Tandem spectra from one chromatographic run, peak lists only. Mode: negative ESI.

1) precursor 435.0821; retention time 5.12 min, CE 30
189.106, 16%
372.187, 11%
435.076, 100%

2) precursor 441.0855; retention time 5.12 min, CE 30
41.998, 3%
111.020, 100%
113.020, 16%
125.025, 22%
279.084, 16%
381.127, 10%
405.117, 39%

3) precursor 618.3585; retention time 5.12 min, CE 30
375.232, 1%
618.362, 100%

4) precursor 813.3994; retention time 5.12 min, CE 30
114.055, 3%
141.020, 1%
695.367, 6%
769.386, 6%
813.411, 100%

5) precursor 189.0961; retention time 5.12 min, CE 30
97.040, 58%
129.068, 100%

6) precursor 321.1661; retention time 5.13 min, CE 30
60.995, 66%
61.989, 23%
74.027, 95%
99.008, 15%
100.015, 33%
100.019, 7%
101.022, 44%
126.092, 8%
141.003, 39%
156.065, 64%
197.128, 21%
229.118, 100%

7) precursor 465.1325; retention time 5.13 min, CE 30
111.019, 100%
152.035, 5%
179.063, 5%
405.097, 6%
405.118, 3%

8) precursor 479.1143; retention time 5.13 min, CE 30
61.986, 8%
72.988, 6%
79.959, 16%
80.966, 12%
157.079, 16%
237.032, 100%

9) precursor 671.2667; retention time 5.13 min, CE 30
265.144, 100%

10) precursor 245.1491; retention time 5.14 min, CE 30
148.979, 100%

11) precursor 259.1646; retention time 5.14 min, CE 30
259.007, 100%

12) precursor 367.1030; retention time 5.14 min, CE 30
59.018, 22%
157.028, 12%
187.047, 52%
217.056, 42%
247.065, 30%
307.081, 100%
307.098, 50%

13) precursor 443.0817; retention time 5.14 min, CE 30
111.020, 100%
127.053, 10%
128.042, 29%
145.052, 21%
405.127, 87%
408.209, 17%

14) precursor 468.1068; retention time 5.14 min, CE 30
61.989, 100%

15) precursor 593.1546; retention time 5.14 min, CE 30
61.987, 2%
593.160, 100%

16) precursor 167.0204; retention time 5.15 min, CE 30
124.017, 100%

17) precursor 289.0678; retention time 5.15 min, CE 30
59.016, 100%

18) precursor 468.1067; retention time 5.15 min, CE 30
61.989, 100%

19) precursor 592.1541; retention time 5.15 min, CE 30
592.124, 20%
592.163, 100%
592.274, 12%

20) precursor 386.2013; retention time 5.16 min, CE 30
61.990, 100%

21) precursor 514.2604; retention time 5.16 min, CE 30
272.123, 9%
272.141, 9%
514.263, 100%

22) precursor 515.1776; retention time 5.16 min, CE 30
515.159, 52%
515.189, 100%
515.253, 17%
515.278, 61%

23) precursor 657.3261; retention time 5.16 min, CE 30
582.279, 12%
582.308, 16%
657.326, 100%

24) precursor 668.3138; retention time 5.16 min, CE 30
338.159, 2%
668.321, 100%

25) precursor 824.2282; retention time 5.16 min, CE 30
61.989, 100%

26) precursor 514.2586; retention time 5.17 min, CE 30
61.989, 76%
271.172, 40%
272.134, 100%
386.204, 48%

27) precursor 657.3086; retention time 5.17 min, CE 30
582.286, 100%
639.297, 35%

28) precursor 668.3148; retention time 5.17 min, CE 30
668.149, 2%
668.317, 100%
668.402, 1%

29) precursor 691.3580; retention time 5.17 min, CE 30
61.989, 53%
443.249, 46%
570.062, 13%
628.368, 100%
628.406, 22%
673.264, 32%

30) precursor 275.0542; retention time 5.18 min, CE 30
141.005, 100%

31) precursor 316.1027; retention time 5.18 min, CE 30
61.989, 100%

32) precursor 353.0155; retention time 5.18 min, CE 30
59.012, 14%
61.989, 28%
72.994, 100%
174.024, 48%

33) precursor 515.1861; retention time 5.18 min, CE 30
61.988, 28%
253.090, 100%
261.073, 82%
373.014, 15%

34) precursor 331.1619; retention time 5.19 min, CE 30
224.051, 33%
224.216, 44%
225.002, 33%
225.750, 22%
225.963, 56%
226.158, 100%
226.758, 33%
229.161, 34%

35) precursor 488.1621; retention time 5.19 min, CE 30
134.048, 100%
428.140, 6%
444.226, 5%

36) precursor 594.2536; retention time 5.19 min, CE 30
520.212, 13%
594.252, 100%

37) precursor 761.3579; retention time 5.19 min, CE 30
717.333, 9%
761.355, 100%

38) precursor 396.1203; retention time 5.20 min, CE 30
70.031, 17%
146.086, 24%
275.105, 100%
277.125, 78%

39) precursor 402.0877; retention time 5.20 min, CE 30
59.014, 19%
61.990, 100%
131.045, 41%
142.049, 12%

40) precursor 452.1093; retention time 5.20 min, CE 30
93.738, 4%
94.030, 100%
154.042, 11%

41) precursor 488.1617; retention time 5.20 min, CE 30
134.046, 100%
428.141, 7%

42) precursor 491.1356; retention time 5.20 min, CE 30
61.989, 100%

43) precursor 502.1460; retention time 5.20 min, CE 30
72.997, 100%

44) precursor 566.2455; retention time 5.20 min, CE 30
534.225, 100%

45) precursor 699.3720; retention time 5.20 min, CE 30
681.374, 14%
699.366, 100%

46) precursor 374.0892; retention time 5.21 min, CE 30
61.989, 100%

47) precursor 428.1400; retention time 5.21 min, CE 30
134.046, 100%

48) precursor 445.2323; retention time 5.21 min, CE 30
134.049, 100%
267.096, 24%

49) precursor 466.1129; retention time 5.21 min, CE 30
109.621, 32%
111.023, 13%
134.049, 100%

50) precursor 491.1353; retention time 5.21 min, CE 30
61.989, 100%

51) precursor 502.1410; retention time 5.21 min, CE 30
72.991, 100%
145.100, 53%

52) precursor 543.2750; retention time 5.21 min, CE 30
141.018, 28%
338.132, 22%
455.208, 100%

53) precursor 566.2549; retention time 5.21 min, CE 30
413.034, 7%
534.242, 100%

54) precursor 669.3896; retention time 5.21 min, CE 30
669.264, 8%
669.325, 100%
669.380, 33%
669.392, 6%
669.422, 8%

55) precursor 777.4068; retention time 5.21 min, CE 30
727.054, 12%
733.381, 12%
777.412, 100%

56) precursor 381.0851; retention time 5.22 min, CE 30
71.015, 36%
112.988, 18%
126.910, 19%
173.014, 100%

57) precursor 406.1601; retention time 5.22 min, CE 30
127.052, 65%
128.035, 77%
164.070, 100%
181.062, 42%
275.094, 78%
275.112, 60%

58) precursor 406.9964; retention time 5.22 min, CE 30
59.015, 2%
96.963, 4%
152.984, 5%
170.996, 8%
198.996, 8%
265.063, 11%
285.020, 5%
324.927, 7%
388.993, 16%
406.992, 100%

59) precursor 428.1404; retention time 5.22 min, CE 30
134.047, 100%

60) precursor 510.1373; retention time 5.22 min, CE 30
80.918, 66%
134.045, 52%
315.068, 28%
348.080, 44%
450.110, 100%

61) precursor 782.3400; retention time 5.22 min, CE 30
694.325, 36%
722.328, 12%
764.350, 19%
782.341, 100%

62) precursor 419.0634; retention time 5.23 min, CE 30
41.007, 5%
59.016, 4%
61.988, 7%
84.997, 11%
112.990, 12%
145.015, 90%
359.030, 24%
359.048, 19%
419.061, 100%

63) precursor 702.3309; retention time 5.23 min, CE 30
114.059, 1%
273.055, 2%
451.204, 2%
451.223, 2%
481.225, 19%
628.362, 3%
640.361, 1%
658.305, 1%
684.322, 15%
684.338, 7%
702.328, 100%

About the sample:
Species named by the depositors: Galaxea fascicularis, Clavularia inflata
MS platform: ABI Sciex 6600 TripleTOF
Study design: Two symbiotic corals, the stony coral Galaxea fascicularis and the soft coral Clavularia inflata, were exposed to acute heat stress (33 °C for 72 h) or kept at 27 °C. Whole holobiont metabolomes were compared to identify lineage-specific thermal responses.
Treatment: heat stress (33 °C)
Time: 72 h
Method: HILIC, negative mode
Material: whole coral holobiont
Title: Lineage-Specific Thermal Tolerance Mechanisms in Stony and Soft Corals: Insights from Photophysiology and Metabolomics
